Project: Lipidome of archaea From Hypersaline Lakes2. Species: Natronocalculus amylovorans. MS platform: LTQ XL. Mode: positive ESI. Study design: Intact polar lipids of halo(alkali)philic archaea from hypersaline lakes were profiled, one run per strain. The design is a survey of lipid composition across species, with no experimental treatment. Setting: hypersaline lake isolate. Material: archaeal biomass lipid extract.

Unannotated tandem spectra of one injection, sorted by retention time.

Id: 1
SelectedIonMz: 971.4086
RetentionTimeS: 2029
moz: [953.2348, 939.2830, 954.2908, 248.9023, 940.2793]
height: [100, 41, 41, 21, 17]

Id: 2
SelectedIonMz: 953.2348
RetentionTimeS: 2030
moz: [248.9667, 529.0532, 599.0669, 585.0887, 337.1401, 655.1693, 603.0648, 407.3116, 230.9376, 673.1129, 586.0040, 723.2829, 530.0782, 319.2286, 389.4075, 253.0284, 357.0613, 408.2542, 216.8999, 600.0523, 449.2573, 491.4648, 674.2188, 604.0542, 656.1773]
height: [100, 40, 35, 34, 23, 20, 19, 19, 17, 11, 8, 7, 6, 5, 5, 5, 5, 4, 4, 4, 3, 3, 3, 3, 3]

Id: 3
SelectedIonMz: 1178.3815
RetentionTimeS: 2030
moz: [635.0767, 340.9099, 362.9228, 614.7445, 907.2673, 615.8063, 322.9589, 341.9667, 613.8766, 304.8254, 248.8541, 270.9170]
height: [100, 96, 66, 39, 36, 14, 11, 8, 6, 5, 5, 4]

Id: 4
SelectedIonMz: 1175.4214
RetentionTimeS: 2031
moz: [1105.2739, 1106.2777, 340.7970, 1173.6263, 1107.4121, 1172.9243, 1015.0378, 1115.4434, 1145.3530, 1144.3262, 1073.6780, 1108.2999, 963.4966, 639.2567, 545.2483, 393.3632, 1097.5824, 637.2292, 612.6808, 1109.1367, 1113.3047, 1157.1431, 900.3489, 288.9547, 981.0764, 1117.7310, 901.9628, 1098.6077]
height: [100, 65, 25, 19, 15, 15, 9, 9, 8, 8, 7, 7, 6, 6, 6, 4, 4, 4, 4, 4, 4, 4, 4, 4, 4, 3, 3, 3]

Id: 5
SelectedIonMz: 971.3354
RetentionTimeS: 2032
moz: [953.2310, 939.2881, 954.1660, 248.8489, 940.1962, 230.8333, 803.3683]
height: [100, 42, 40, 21, 15, 3, 3]

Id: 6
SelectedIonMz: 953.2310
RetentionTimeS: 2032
moz: [248.8478, 585.0516, 599.0384, 529.0870, 655.1171, 337.1398, 230.9739, 407.2278, 603.0591, 216.9496, 600.0797, 673.0381, 530.0645, 435.1242, 449.2622, 586.0219, 723.1573, 357.1501, 674.0287, 571.2089, 656.2023, 641.2431]
height: [100, 39, 36, 35, 21, 21, 17, 15, 13, 10, 8, 7, 6, 5, 5, 5, 5, 4, 4, 3, 3, 3]

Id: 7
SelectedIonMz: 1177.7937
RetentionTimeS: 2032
moz: [340.8567, 614.5832, 635.0110, 322.8799, 362.9593, 304.9002, 907.1904, 884.6568, 342.0098, 615.6242, 248.9356, 612.6228]
height: [100, 63, 14, 14, 13, 7, 5, 5, 5, 5, 4, 4]

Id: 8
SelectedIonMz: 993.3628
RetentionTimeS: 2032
moz: [270.9000, 961.4290, 825.4046, 962.4102, 975.4064, 826.4772, 745.4579, 976.4007, 882.4745, 881.3657, 746.5364, 963.3584, 827.5317, 527.1981, 883.5056, 288.7856, 991.3821, 747.6957, 457.1554, 977.4239, 625.2244, 271.9631]
height: [100, 91, 79, 63, 49, 48, 46, 34, 29, 29, 27, 17, 16, 15, 13, 11, 10, 10, 8, 7, 5, 5]

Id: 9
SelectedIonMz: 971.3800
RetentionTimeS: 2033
moz: [953.2570, 939.3264, 954.2148, 248.8892, 940.2781]
height: [100, 39, 37, 20, 17]

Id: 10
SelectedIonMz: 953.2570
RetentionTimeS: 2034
moz: [248.8775, 585.1268, 529.0899, 599.1096, 655.1944, 230.9206, 337.1252, 603.0463, 672.9872, 407.2369, 585.9566, 600.0331, 530.1136, 408.3118, 427.1574, 389.1874, 449.1884, 435.1532, 319.1560, 519.2638, 571.0617, 253.1184]
height: [100, 43, 42, 36, 21, 21, 20, 15, 12, 12, 10, 8, 6, 6, 6, 6, 6, 5, 4, 4, 4, 3]

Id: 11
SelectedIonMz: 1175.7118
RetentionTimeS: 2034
moz: [1105.2358, 1106.3199, 1107.1937, 340.9052, 1108.3518, 1158.2814, 1157.1721, 1173.6840, 1120.3108, 1037.1206, 1129.9304, 1141.3708, 994.5915, 1031.1376, 1085.7517, 1129.1152, 979.3986, 273.8499, 878.7082, 1119.2128, 983.0346, 563.8965, 838.8746, 961.0357, 613.1251, 1038.4104, 1138.2479, 1126.8062]
height: [100, 58, 28, 26, 16, 12, 10, 8, 8, 7, 7, 6, 6, 6, 4, 4, 4, 4, 4, 4, 4, 4, 3, 3, 3, 3, 3, 3]

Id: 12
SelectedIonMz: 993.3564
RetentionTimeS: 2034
moz: [993.3638, 270.8348, 961.3919, 825.4881, 962.3536, 826.4935, 975.3821, 745.4837, 881.4443, 976.3843, 746.5484, 882.4413, 963.4603, 527.2529, 991.4760, 827.4722, 288.9272, 977.3204, 747.5469, 883.5103, 528.1755, 457.2117, 271.9191, 900.3965]
height: [100, 13, 13, 9, 7, 7, 6, 5, 5, 4, 4, 4, 3, 2, 2, 2, 2, 1, 1, 1, 1, 1, 1, 1]

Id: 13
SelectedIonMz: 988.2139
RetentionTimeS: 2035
moz: [985.4869, 986.3630, 970.3060, 971.3962, 397.1124, 777.4788, 604.4551, 969.2211, 325.1907, 692.2077, 953.2493, 603.7714, 951.7632, 968.5403, 954.2451, 713.0375, 940.5525, 934.8154, 821.2366, 406.3530, 951.0767, 854.3552, 605.1096, 708.5128, 591.3682, 647.0284, 943.9135, 865.0540]
height: [100, 97, 77, 61, 44, 36, 31, 29, 29, 28, 28, 27, 24, 23, 22, 19, 18, 18, 18, 16, 16, 16, 15, 15, 15, 14, 14, 13]

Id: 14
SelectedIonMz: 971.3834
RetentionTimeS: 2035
moz: [953.2354, 954.1859, 939.2283, 248.8560, 940.2757, 803.3968]
height: [100, 43, 42, 22, 17, 3]

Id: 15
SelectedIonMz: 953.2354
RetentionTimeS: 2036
moz: [248.8799, 529.1592, 585.1063, 599.1704, 407.1859, 337.1944, 230.9223, 655.2167, 603.0619, 673.1172, 723.1348, 216.8844, 530.1712, 586.0627, 357.2629, 449.1668, 427.2415, 604.0836, 408.4076, 519.2029, 656.1899, 389.3044, 249.7184, 600.2975, 319.1959, 339.2021]
height: [100, 43, 40, 37, 22, 22, 17, 17, 14, 9, 8, 6, 5, 5, 5, 4, 4, 4, 4, 4, 4, 4, 3, 3, 3, 3]

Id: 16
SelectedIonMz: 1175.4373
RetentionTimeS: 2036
moz: [1105.2791, 1106.3087, 1107.2677, 340.8487, 1156.6437, 1172.9272, 1010.3090, 1158.1537, 820.9592, 612.7908, 1037.3710, 291.0358, 1127.1823, 1069.0220, 339.2626, 1159.2881, 1108.0867, 450.9346, 1131.3167, 1165.4598, 1154.4647]
height: [100, 56, 13, 11, 11, 6, 6, 6, 5, 5, 5, 5, 4, 4, 4, 4, 4, 3, 3, 3, 3]

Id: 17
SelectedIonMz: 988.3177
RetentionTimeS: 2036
moz: [971.2271, 969.4243, 985.4377, 970.5919, 972.3170, 986.2457, 955.6564, 406.1672, 968.2256, 711.3361, 777.3353, 715.5405, 954.2110, 802.7454, 953.3306, 950.3133, 598.5939, 734.1146, 605.2300, 326.1017, 706.8829, 764.7936, 843.2686, 603.4315, 792.7223, 720.5540, 487.2448, 604.3157]
height: [100, 77, 38, 32, 24, 17, 17, 17, 16, 15, 15, 14, 13, 12, 12, 12, 11, 11, 11, 10, 10, 9, 8, 8, 8, 8, 8, 7]

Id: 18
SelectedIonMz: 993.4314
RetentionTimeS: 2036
moz: [270.8557, 961.3343, 825.4321, 975.3951, 826.4530, 962.3931, 745.5151, 881.3788, 976.3727, 746.4391, 882.4165, 991.5014, 963.5017, 527.1260, 827.5388, 288.9185, 977.5642, 747.5398, 528.2643, 457.1693, 883.4893, 625.2688]
height: [100, 88, 85, 61, 60, 56, 45, 35, 35, 27, 25, 22, 20, 14, 13, 12, 12, 8, 8, 7, 6, 4]

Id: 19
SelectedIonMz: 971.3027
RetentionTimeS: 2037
moz: [953.2184, 939.2822, 954.2444, 248.8665, 940.3220, 230.9527, 803.2541]
height: [100, 45, 40, 21, 17, 3, 3]

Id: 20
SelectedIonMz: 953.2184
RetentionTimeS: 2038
moz: [248.9390, 528.9971, 585.0391, 599.0509, 655.1334, 603.1193, 337.2337, 230.8897, 407.2280, 530.1063, 673.1968, 600.0634, 656.2228, 355.2175, 216.8765, 319.2668, 435.2327, 427.2952, 389.2405, 338.3558, 449.1057, 723.4631, 408.2526, 409.1797, 390.3950, 253.1662, 586.2720, 357.1340]
height: [100, 59, 47, 33, 27, 22, 21, 21, 13, 12, 10, 9, 6, 5, 5, 4, 4, 4, 4, 4, 4, 4, 4, 4, 3, 3, 3, 3]

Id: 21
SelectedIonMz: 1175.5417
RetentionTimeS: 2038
moz: [1105.3153, 1106.3059, 340.9149, 1107.2266, 1157.1229, 1037.3068, 612.6523, 1173.4539, 1127.2357, 1108.0879, 450.7824, 1109.2435, 1159.3308, 1043.3984, 1155.3049, 512.5190]
height: [100, 52, 23, 20, 18, 12, 11, 11, 7, 6, 5, 5, 5, 4, 3, 3]

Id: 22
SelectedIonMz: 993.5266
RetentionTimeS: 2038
moz: [270.8712, 961.2974, 825.4846, 962.3594, 826.4380, 975.2966, 745.5552, 976.3530, 882.3992, 881.5189, 991.4512, 746.4478, 963.5328, 977.5356, 827.5162, 288.8960, 527.3068, 747.5459, 883.4703, 625.1298, 528.2565, 271.9327, 899.5641, 807.6111]
height: [100, 91, 67, 58, 55, 50, 40, 31, 29, 29, 23, 21, 21, 13, 13, 12, 9, 7, 7, 6, 6, 6, 4, 4]

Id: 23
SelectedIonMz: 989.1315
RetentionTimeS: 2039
moz: [971.2366, 823.3762, 959.4529, 879.3289, 973.5051, 743.4792, 987.3328, 270.9907, 288.8724, 525.2215, 972.1802, 953.0599, 935.2097, 897.7149, 339.3191, 663.2188, 690.0379, 928.4372, 734.7382, 826.3544, 887.4270, 605.4124, 406.1551, 691.3827]
height: [100, 61, 37, 25, 22, 18, 16, 16, 14, 13, 11, 8, 5, 5, 4, 4, 4, 4, 4, 3, 3, 3, 3, 3]

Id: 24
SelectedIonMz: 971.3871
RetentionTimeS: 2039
moz: [953.2246, 939.2210, 954.2656, 248.9221, 940.3267, 230.9882]
height: [100, 41, 37, 20, 17, 3]

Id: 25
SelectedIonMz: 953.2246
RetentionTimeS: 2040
moz: [248.8027, 585.0723, 529.0099, 599.0676, 337.1976, 655.1086, 230.8485, 407.2589, 602.9667, 723.0912, 673.0231, 586.0982, 530.0698, 216.8614, 600.1788, 427.2449, 357.0707, 435.1812, 604.1795, 519.2010, 338.3571, 449.2027, 389.3042, 656.1523, 705.2161, 641.2175]
height: [100, 38, 37, 32, 24, 20, 18, 17, 16, 10, 9, 7, 7, 7, 6, 6, 6, 5, 5, 4, 4, 3, 3, 3, 3, 3]

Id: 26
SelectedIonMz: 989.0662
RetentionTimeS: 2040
moz: [971.3965, 823.3664, 959.4042, 270.9446, 743.5535, 970.6850, 987.3423, 605.1889, 879.4876, 972.6122, 973.6328, 953.7816, 986.4197, 897.4492, 288.9081, 957.3481, 406.1999, 951.3622, 717.6487, 664.2810, 457.1782, 969.6135, 733.6227, 603.5407]
height: [100, 36, 26, 23, 19, 18, 15, 13, 13, 12, 12, 7, 7, 5, 5, 4, 4, 4, 4, 4, 3, 3, 3, 3]

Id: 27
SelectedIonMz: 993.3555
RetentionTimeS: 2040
moz: [270.9667, 961.3245, 825.4252, 962.3931, 826.3886, 975.3103, 745.5104, 881.4108, 976.3943, 991.4630, 882.4321, 746.4879, 827.5956, 963.4739, 527.3315, 288.9265, 747.6378, 883.6103, 977.4609, 528.2869, 457.1983, 271.9935, 625.0958]
height: [100, 77, 74, 53, 47, 45, 40, 33, 31, 28, 22, 21, 17, 15, 14, 11, 10, 8, 7, 6, 5, 4, 4]

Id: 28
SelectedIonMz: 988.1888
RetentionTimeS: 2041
moz: [971.4855, 968.4187, 985.5186, 970.7355, 986.4189, 952.6141, 969.5298, 605.1736, 711.0795, 731.9147, 935.4143, 901.2419, 742.4860, 477.1214, 749.1119, 928.9885, 838.9807, 953.3455, 812.7561, 507.1075, 316.0376, 972.1618, 702.2900, 821.7043, 741.8341, 603.5563, 933.0693, 874.3238]
height: [100, 81, 45, 29, 28, 27, 23, 22, 21, 17, 16, 14, 14, 13, 12, 12, 12, 12, 11, 11, 11, 10, 10, 10, 10, 10, 10, 10]

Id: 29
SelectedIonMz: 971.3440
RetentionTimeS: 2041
moz: [953.1448, 954.2214, 939.1302, 248.9144, 940.2780, 803.2704, 230.8790]
height: [100, 43, 40, 23, 18, 3, 3]

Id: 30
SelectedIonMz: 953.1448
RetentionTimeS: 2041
moz: [248.9420, 585.1038, 599.1486, 529.1464, 655.0775, 337.1394, 407.3223, 603.0245, 230.8319, 673.1025, 530.1771, 586.1259, 449.2032, 216.9492, 435.2363, 505.2619, 600.0916, 571.2677, 357.2085, 723.2769, 389.2648, 656.1264, 339.1614]
height: [100, 41, 40, 39, 26, 24, 19, 14, 13, 10, 8, 8, 7, 6, 5, 5, 4, 4, 4, 4, 3, 3, 3]

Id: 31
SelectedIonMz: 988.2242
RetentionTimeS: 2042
moz: [971.2171, 985.4929, 969.5706, 603.3200, 968.6428, 593.2328, 972.1113, 666.4908, 953.1318, 367.9153, 958.4816, 967.5259, 822.4565, 270.7289, 856.7936, 711.5295, 906.6819, 787.4702, 961.0994, 597.4102, 840.7099, 605.0035, 441.1384, 741.4050, 783.8749, 879.9541, 634.1754, 606.3836]
height: [100, 73, 66, 34, 32, 25, 24, 24, 22, 21, 18, 18, 18, 17, 16, 16, 16, 16, 16, 15, 15, 14, 13, 12, 12, 11, 11, 11]

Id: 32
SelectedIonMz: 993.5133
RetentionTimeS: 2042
moz: [270.8847, 961.3494, 825.3931, 962.4791, 826.5230, 975.4074, 991.3638, 745.5163, 881.4197, 976.3920, 882.5230, 746.5032, 963.5112, 827.5502, 527.2727, 883.4363, 977.4500, 288.9316, 747.6195, 457.3007, 271.7835, 528.2595]
height: [100, 90, 81, 62, 61, 51, 42, 41, 38, 29, 27, 26, 16, 14, 14, 11, 11, 10, 9, 6, 6, 4]

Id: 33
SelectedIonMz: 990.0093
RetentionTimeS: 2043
moz: [971.1885, 959.3327, 823.3873, 743.3618, 973.3954, 270.9446, 879.3950, 713.2095, 972.2812, 987.3929, 960.5153, 988.4461, 880.5205, 288.8940, 911.1454, 525.1796, 744.4896, 824.6226, 954.4385, 953.0716, 957.3591, 805.3585, 579.2625, 929.4244, 897.3881, 643.1750, 958.2993, 692.9563]
height: [100, 92, 88, 70, 64, 58, 57, 30, 29, 20, 17, 16, 12, 11, 9, 9, 8, 8, 7, 6, 5, 5, 5, 5, 4, 4, 4, 4]

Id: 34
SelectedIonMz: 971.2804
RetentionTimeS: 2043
moz: [953.2444, 939.2720, 954.3223, 248.9262, 940.4036]
height: [100, 43, 36, 21, 15]

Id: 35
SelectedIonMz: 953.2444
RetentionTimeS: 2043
moz: [248.9154, 529.0536, 585.0825, 599.0884, 407.3046, 655.0566, 602.9973, 337.2777, 230.9416, 586.1504, 600.1219, 530.0746, 216.9064, 673.2515, 723.3536, 571.1005, 604.0845, 449.2993, 427.1218, 519.1202]
height: [100, 40, 37, 27, 16, 16, 14, 13, 13, 8, 7, 6, 5, 5, 5, 4, 4, 4, 4, 3]

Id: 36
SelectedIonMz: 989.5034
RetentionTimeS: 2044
moz: [971.3012, 823.4523, 959.3727, 743.5143, 973.3530, 270.8657, 879.4543, 288.8866, 525.2827, 987.2976, 972.3837, 970.5452, 457.0342, 897.5392, 713.2582, 821.4415, 625.3719, 953.1417, 406.1663, 877.5714, 366.9728, 837.4759]
height: [100, 82, 57, 54, 45, 41, 37, 16, 14, 13, 12, 9, 6, 6, 5, 5, 4, 3, 3, 3, 3, 3]

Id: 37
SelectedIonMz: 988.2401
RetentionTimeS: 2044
moz: [971.4053, 970.3884, 957.4300, 986.3105, 270.8992, 985.4341, 969.3294, 604.9689, 603.7526, 968.3295, 689.3754, 958.1414, 954.2678, 741.4888, 819.8223, 742.6642, 950.9096, 406.2571, 821.4332, 733.1708, 822.4771, 577.3237, 434.4342, 567.2703, 663.1783, 809.8345, 853.2894, 548.9007]
height: [100, 50, 47, 43, 38, 36, 33, 23, 20, 15, 13, 13, 12, 11, 10, 9, 9, 9, 9, 8, 8, 8, 7, 7, 7, 7, 6, 6]

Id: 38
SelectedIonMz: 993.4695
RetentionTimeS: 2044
moz: [270.8622, 961.4246, 825.3858, 991.3740, 962.3748, 826.4281, 975.3750, 745.4072, 881.5017, 976.4431, 882.4707, 746.4921, 827.4835, 963.4177, 288.9064, 977.4009, 527.2800, 883.4290, 747.6125, 457.1888, 271.9107]
height: [100, 92, 67, 59, 58, 50, 50, 34, 33, 32, 31, 26, 18, 16, 14, 13, 12, 12, 7, 6, 6]

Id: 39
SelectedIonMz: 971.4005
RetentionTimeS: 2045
moz: [953.2436, 939.3292, 954.2036, 248.8012, 940.2795, 951.1871, 230.9386]
height: [100, 42, 40, 21, 18, 4, 3]

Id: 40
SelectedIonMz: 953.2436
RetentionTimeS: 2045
moz: [248.8914, 529.0562, 585.1563, 599.1027, 407.2615, 337.2327, 603.0120, 655.1661, 230.8834, 673.1080, 723.1548, 216.9333, 586.0807, 449.0857, 530.0594, 435.1371, 571.1830, 656.1776, 389.3047, 600.0967, 427.2132, 319.1674, 519.0635, 603.9553, 354.8824]
height: [100, 39, 35, 28, 19, 19, 17, 16, 12, 8, 7, 6, 6, 6, 5, 5, 4, 4, 4, 4, 4, 3, 3, 3, 3]

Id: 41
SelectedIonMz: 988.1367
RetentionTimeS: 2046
moz: [971.4354, 969.0930, 985.4827, 821.5289, 270.8037, 957.2653, 741.5810, 970.2354, 688.7440, 793.9781, 986.4416, 894.5422, 951.2012, 980.3680, 822.6422, 967.5329, 956.6412, 926.9673, 742.6025, 877.4644, 954.0227, 311.2443, 457.0787, 972.2410, 803.0588, 587.3931, 668.0661, 947.1870]
height: [100, 79, 45, 41, 33, 28, 26, 26, 24, 20, 18, 17, 17, 16, 15, 14, 14, 13, 13, 12, 12, 11, 11, 11, 11, 11, 11, 10]

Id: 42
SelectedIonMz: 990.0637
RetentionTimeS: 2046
moz: [959.3610, 823.4228, 971.3064, 270.7527, 743.3628, 973.4094, 879.3742, 972.2768, 960.4051, 525.1688, 713.1796, 457.2061, 288.8833, 805.3046, 824.4121, 987.4014, 744.4464, 988.4190, 880.4719, 822.6259, 974.3845, 643.1611, 953.4214, 625.2652, 958.3386, 957.2612, 897.4135, 821.4733]
height: [100, 88, 84, 78, 66, 52, 48, 26, 18, 17, 15, 14, 13, 12, 11, 10, 8, 8, 8, 8, 8, 7, 7, 7, 7, 6, 5, 5]

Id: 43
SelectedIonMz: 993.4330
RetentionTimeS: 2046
moz: [270.9984, 961.3908, 825.4310, 991.3829, 962.3707, 975.4037, 826.4661, 745.4434, 881.5014, 976.3486, 746.5432, 882.4587, 963.3847, 827.4158, 288.9124, 977.5019, 883.4129, 527.2540, 747.6003, 271.9074, 528.4449, 457.1689, 625.2394, 974.3577]
height: [100, 90, 86, 69, 57, 50, 48, 41, 33, 29, 28, 26, 22, 15, 12, 11, 11, 10, 9, 8, 6, 5, 5, 4]

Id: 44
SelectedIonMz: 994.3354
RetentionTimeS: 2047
moz: [991.2995, 992.4671, 270.8737, 825.3589, 961.4231, 962.3906, 975.3630, 745.4293, 826.5054, 881.4741, 976.3680, 882.5481, 746.5697, 457.1206]
height: [100, 63, 51, 46, 45, 29, 25, 24, 24, 17, 15, 11, 8, 4]

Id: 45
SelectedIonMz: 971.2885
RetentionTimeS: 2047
moz: [953.2621, 939.2695, 954.1846, 248.9233, 940.3353, 952.6372, 951.2079, 230.9166]
height: [100, 48, 42, 24, 17, 14, 5, 4]

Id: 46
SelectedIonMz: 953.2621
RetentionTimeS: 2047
moz: [248.8420, 585.0144, 599.0016, 529.0483, 337.2339, 407.3538, 230.8998, 655.1570, 603.0684, 673.1873, 586.2628, 216.8440, 600.1500, 435.1563, 449.3083, 604.1770, 427.1702, 530.1863, 389.1450, 408.4267, 571.0989, 238.9479, 491.0509, 674.2001, 319.1859, 339.0098]
height: [100, 46, 38, 32, 19, 18, 17, 16, 15, 9, 8, 7, 7, 7, 6, 6, 6, 5, 5, 4, 4, 3, 3, 3, 3, 3]

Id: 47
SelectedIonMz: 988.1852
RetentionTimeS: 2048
moz: [971.4124, 957.3743, 985.4030, 821.4220, 270.7032, 741.3199, 822.4586, 970.6875, 742.7256, 969.3635, 940.9580, 874.1078, 877.6223, 972.4346, 690.7747, 929.0977, 707.2296, 904.2385, 746.9534, 953.4283, 878.4947, 603.4180, 527.9121, 766.7801, 713.3704, 561.2111, 909.8334, 896.5288]
height: [100, 96, 56, 49, 43, 43, 38, 32, 30, 21, 19, 17, 16, 16, 16, 14, 12, 12, 12, 12, 12, 12, 11, 11, 11, 11, 10, 10]

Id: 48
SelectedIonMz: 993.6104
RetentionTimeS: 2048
moz: [961.4563, 270.8297, 991.3439, 825.4539, 826.4946, 962.4341, 975.4335, 745.4579, 976.4059, 746.5697, 881.4446, 882.4436, 963.3250, 288.8417, 527.2231, 827.5305, 883.4839, 977.4288, 747.5609, 528.1909, 457.1051, 625.2005, 271.8979]
height: [100, 93, 76, 72, 52, 49, 49, 40, 34, 33, 32, 28, 21, 14, 13, 11, 11, 10, 8, 7, 5, 5, 5]

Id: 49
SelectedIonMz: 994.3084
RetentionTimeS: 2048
moz: [991.3994, 825.4865, 270.8441, 961.2475, 992.3375, 962.2964, 975.4333, 826.5322, 881.4565, 745.4568, 746.5012, 976.4472, 882.5154, 963.3568, 974.8137, 827.4883, 457.2531, 527.1473]
height: [100, 56, 55, 53, 50, 25, 24, 20, 18, 18, 13, 12, 11, 8, 6, 5, 5, 5]

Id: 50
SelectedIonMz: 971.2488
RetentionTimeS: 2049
moz: [953.2322, 939.2305, 954.2795, 248.9194, 952.4863, 951.2883, 940.4478, 937.3072, 230.9235, 938.4113, 803.2441]
height: [100, 43, 30, 22, 14, 13, 11, 6, 5, 4, 4]

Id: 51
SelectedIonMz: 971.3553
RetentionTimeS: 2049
moz: [953.1633, 939.2092, 954.2224, 248.9222, 940.4092, 951.2947, 230.9213, 937.3462, 803.2437]
height: [100, 43, 39, 23, 16, 6, 4, 3, 3]
